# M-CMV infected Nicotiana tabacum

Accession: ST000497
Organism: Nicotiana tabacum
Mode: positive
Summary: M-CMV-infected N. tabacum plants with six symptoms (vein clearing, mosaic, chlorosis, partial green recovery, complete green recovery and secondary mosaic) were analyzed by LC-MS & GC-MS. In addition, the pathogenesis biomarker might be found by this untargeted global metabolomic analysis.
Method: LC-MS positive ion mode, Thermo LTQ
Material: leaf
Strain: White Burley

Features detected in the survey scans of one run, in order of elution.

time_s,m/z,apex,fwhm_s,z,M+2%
314,647.3,6.0e5,1,1,7
314,669.4,3.5e5,1,1,-
314,668.5,1.9e5,2,-,-
314,645.6,8.1e4,2,-,-
315,345.5,2.5e5,3,-,-
315,377.4,1.4e5,2,-,-
315,296.2,1.5e5,2,1,-
316,96.2,6.5e5,3,-,-
316,235.2,1.2e5,2,-,-
316,340.2,5.2e5,2,1,-
316,701.5,2.3e5,2,1,11
316,671.6,1.2e5,2,1,-
316,696.3,1.0e5,2,-,-
316,666.3,8.5e4,2,-,-
316,339.6,1.7e5,4,-,-
316,355.2,8.5e4,4,-,-
317,249.3,1.3e5,2,1,-
317,681.7,8.3e4,2,1,-
317,697.2,7.7e4,3,1,-
317,338.5,4.3e5,4,-,-
317,675.4,7.5e4,4,-,-
318,360.2,1.3e6,2,1,4
318,384.1,5.1e5,3,1,4
318,365.3,4.5e5,2,1,6
318,706.9,1.2e5,1,-,-
318,359.6,1.1e5,3,-,-
318,389.5,9.1e4,3,1,-
318,343.2,7.7e4,2,-,-
318,880.2,8.0e4,13,1,-
319,279.2,6.2e6,3,1,2
319,579.0,1.6e6,3,1,8
319,573.5,1.3e6,1,1,4
319,301.3,1.2e6,3,1,-
319,295.8,1.0e6,2,1,-
319,294.3,1.0e5,3,-,-
319,880.0,8.8e4,7,1,-
320,509.5,1.0e5,1,1,-
320,572.0,8.6e4,3,-,-
321,289.3,1.5e5,2,-,-
321,271.3,9.3e4,2,-,-
321,288.1,1.2e5,2,-,-
321,399.4,1.3e5,2,1,8
323,86.8,4.3e5,75,-,-
323,310.3,8.2e4,2,-,-
324,699.6,1.9e5,2,-,-
324,635.1,8.9e5,1,1,10
324,290.2,7.1e5,2,1,-
324,559.5,1.6e5,2,1,-
324,634.5,1.4e5,3,-,-
324,879.6,6.9e4,3,-,-
325,289.2,2.0e6,2,-,-
325,329.4,9.9e5,2,1,3
325,271.3,6.5e5,2,1,10
325,303.4,1.9e5,3,-,-
325,324.0,2.2e6,2,1,3
325,323.4,1.7e5,3,-,-
326,304.1,1.6e6,2,1,20
326,309.4,2.2e5,2,-,-
326,287.1,1.3e5,2,-,-
326,933.4,1.5e5,5,1,13
328,937.8,1.3e6,4,1,18
328,932.4,2.8e5,5,-,-
328,268.3,7.4e4,2,-,-
328,316.2,1.2e5,5,1,-
329,289.2,1.2e6,2,1,-
329,306.1,7.3e5,2,1,-
329,329.4,6.2e5,2,1,4
329,271.3,4.8e5,2,1,-
329,324.0,2.9e5,2,-,-
329,636.3,2.5e5,2,1,10
329,323.3,9.3e4,3,-,-
329,634.6,8.7e4,3,-,-
329,305.2,8.3e4,2,-,-
330,799.8,3.6e5,3,1,14
330,794.4,1.4e5,3,1,-
331,318.2,1.0e5,5,1,-
331,379.2,3.3e5,1,1,4
331,423.3,6.9e4,2,1,-
332,324.1,1.9e5,2,1,16
333,763.8,1.9e5,3,-,-
333,95.5,7.2e4,7,-,-
333,769.8,1.6e6,3,1,12
333,764.4,1.4e6,3,1,12
334,885.7,5.3e5,10,-,-
336,758.3,8.3e4,4,1,-
336,886.7,3.6e5,10,1,-
336,880.5,7.7e4,3,-,-
337,907.7,2.1e5,9,1,27
337,332.2,1.8e5,2,1,-
337,721.8,6.9e4,5,-,-
337,308.1,1.2e5,2,-,-
337,699.7,1.6e5,19,-,-
337,880.1,7.9e4,12,-,-
339,959.8,2.7e6,4,1,16
339,444.3,2.2e5,2,1,6
339,953.9,1.7e5,3,-,-
340,954.5,7.5e5,3,1,-
341,536.2,2.0e5,3,-,-
341,537.2,1.2e5,2,-,-
341,538.2,7.9e4,2,1,16
341,700.5,2.9e5,27,-,-
341,95.8,1.2e5,3,-,-
341,797.8,1.5e5,2,1,17
342,792.5,7.2e4,3,1,-
342,881.2,7.4e4,11,-,-
343,915.9,1.1e5,4,1,-
344,306.2,1.1e5,2,1,-
344,701.6,1.5e5,19,1,17
345,684.2,1.4e5,5,1,-
345,777.8,1.7e5,5,-,-
346,348.2,4.0e5,2,1,-
346,353.4,2.5e5,2,1,-
347,880.3,1.1e5,8,-,-
349,879.9,8.4e4,4,-,-
350,778.8,1.1e5,8,1,21
350,756.7,1.8e5,4,1,17
350,941.9,1.5e5,6,1,19
351,766.4,2.8e5,3,1,14
351,936.8,7.0e4,5,1,23
352,771.8,6.2e5,3,1,13
352,782.7,1.2e5,3,1,24
352,429.5,1.1e5,3,1,-
352,464.0,7.1e4,2,1,-
353,935.8,8.0e4,7,-,-
353,775.9,7.2e4,3,1,-
358,680.3,1.5e5,3,1,21
358,939.8,1.4e5,3,1,-
358,663.6,1.1e5,3,1,18
358,879.9,7.7e4,3,-,-
358,961.8,9.7e4,3,1,29
358,798.8,7.0e5,5,-,-
360,791.8,4.3e5,3,-,-
360,613.7,7.3e4,3,1,15
360,792.4,2.9e6,4,1,12
360,797.8,1.6e6,5,-,-
360,391.2,3.3e5,2,1,6
360,799.8,2.3e5,5,-,-
362,376.2,4.3e5,2,1,4
362,714.4,3.4e5,3,1,14
362,381.5,1.4e5,2,1,-
362,739.0,1.4e5,2,1,7
362,775.8,3.7e5,3,1,16
362,770.5,2.7e5,4,1,15
362,736.8,1.8e5,3,1,-
363,96.1,2.7e5,4,-,-
363,602.4,1.6e5,2,1,11
365,848.7,7.4e4,5,1,-
366,801.8,2.7e5,4,1,-
366,796.4,1.4e5,3,-,-
366,806.9,9.7e5,3,-,-
366,803.8,2.2e5,3,-,-
367,395.3,3.5e6,2,1,4
367,811.2,8.6e5,2,1,17
367,807.5,5.3e5,5,-,-
367,412.0,3.2e5,3,1,5
367,417.4,2.6e5,3,1,5
367,411.6,6.0e5,3,-,-
367,809.8,7.0e4,3,-,-
368,714.4,1.8e5,3,1,-
368,879.8,7.0e4,5,-,-
368,610.3,1.9e5,3,1,-
369,612.3,9.7e4,3,1,-
369,699.8,8.2e4,11,-,-
369,906.3,7.0e4,8,1,-
369,589.7,9.0e4,3,1,24
370,965.9,1.2e5,3,1,-
370,608.4,2.2e5,4,1,-
371,967.9,7.5e4,5,1,24
371,96.1,2.4e5,6,-,-
372,890.5,7.8e4,14,1,-
372,634.6,1.2e5,4,1,-
373,790.5,1.4e5,15,-,-
373,594.2,1.3e5,3,1,13
373,931.8,1.0e5,2,1,23
373,904.1,7.5e4,6,-,-
374,767.6,9.6e4,5,-,-
374,742.4,1.1e5,3,1,16
374,881.2,7.7e4,11,-,-
375,773.8,1.2e5,5,1,19
376,160.9,1.4e5,15,-,-
376,880.2,1.4e5,12,-,-
377,768.4,4.6e5,5,1,13
377,780.7,1.2e5,3,1,18
377,186.8,1.3e5,5,-,-
378,879.7,8.5e4,5,-,-
378,198.9,1.2e5,19,-,-
379,96.1,7.2e5,3,-,-
380,95.7,3.7e5,7,-,-
380,93.0,1.0e5,12,-,-
381,97.8,1.0e5,18,-,-
382,105.8,8.5e4,20,-,-
383,96.7,2.9e6,15,-,-
383,195.2,7.8e4,17,-,-
385,198.0,1.4e5,27,-,-
385,304.1,1.2e5,26,-,-
385,180.1,1.1e5,27,-,-
385,195.8,3.0e5,22,1,-
388,96.0,5.7e5,8,-,-
389,95.5,2.1e5,7,-,-
395,95.6,1.8e5,4,-,-
